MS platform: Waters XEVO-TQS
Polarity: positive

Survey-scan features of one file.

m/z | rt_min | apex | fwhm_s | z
373.994 | 15.60 | 1.2e7 | 20 | -
376.106 | 15.60 | 1.2e7 | 30 | -
376.042 | 15.60 | 1.2e7 | 26 | -
346.536 | 15.60 | 1.2e7 | 16 | -
374.250 | 15.60 | 1.1e7 | 16 | -
374.442 | 15.60 | 1.1e7 | 39 | -
375.914 | 15.60 | 1.1e7 | 20 | -
374.378 | 15.60 | 1.1e7 | 30 | -
373.930 | 15.60 | 1.0e7 | 30 | -
373.866 | 15.60 | 9.8e6 | 33 | -
373.802 | 15.60 | 9.6e6 | 19 | -
376.234 | 15.60 | 9.5e6 | 30 | -
376.298 | 15.60 | 9.4e6 | 30 | -
375.978 | 15.60 | 9.2e6 | 33 | -
375.786 | 15.60 | 8.8e6 | 23 | -
374.314 | 15.60 | 8.7e6 | 45 | -
331.687 | 15.65 | 1.3e8 | 87 | -
333.543 | 15.65 | 1.3e8 | 30 | -
333.479 | 15.65 | 1.3e8 | 39 | -
333.415 | 15.65 | 1.3e8 | 42 | -
333.351 | 15.65 | 1.3e8 | 52 | -
333.287 | 15.65 | 1.3e8 | 55 | -
333.223 | 15.65 | 1.3e8 | 55 | -
333.159 | 15.65 | 1.3e8 | 55 | -
333.095 | 15.65 | 1.3e8 | 55 | -
333.031 | 15.65 | 1.3e8 | 55 | -
332.967 | 15.65 | 1.3e8 | 52 | -
332.903 | 15.65 | 1.3e8 | 52 | -
332.839 | 15.65 | 1.3e8 | 52 | -
332.775 | 15.65 | 1.3e8 | 39 | -
332.647 | 15.65 | 1.3e8 | 49 | -
332.583 | 15.65 | 1.3e8 | 58 | -
304.100 | 15.65 | 1.3e8 | 33 | -
304.164 | 15.65 | 1.3e8 | 36 | -
304.228 | 15.65 | 1.3e8 | 33 | -
304.292 | 15.65 | 1.3e8 | 33 | -
304.356 | 15.65 | 1.3e8 | 30 | -
304.420 | 15.65 | 1.3e8 | 26 | -
304.484 | 15.65 | 1.3e8 | 23 | -
332.711 | 15.65 | 1.3e8 | 39 | -
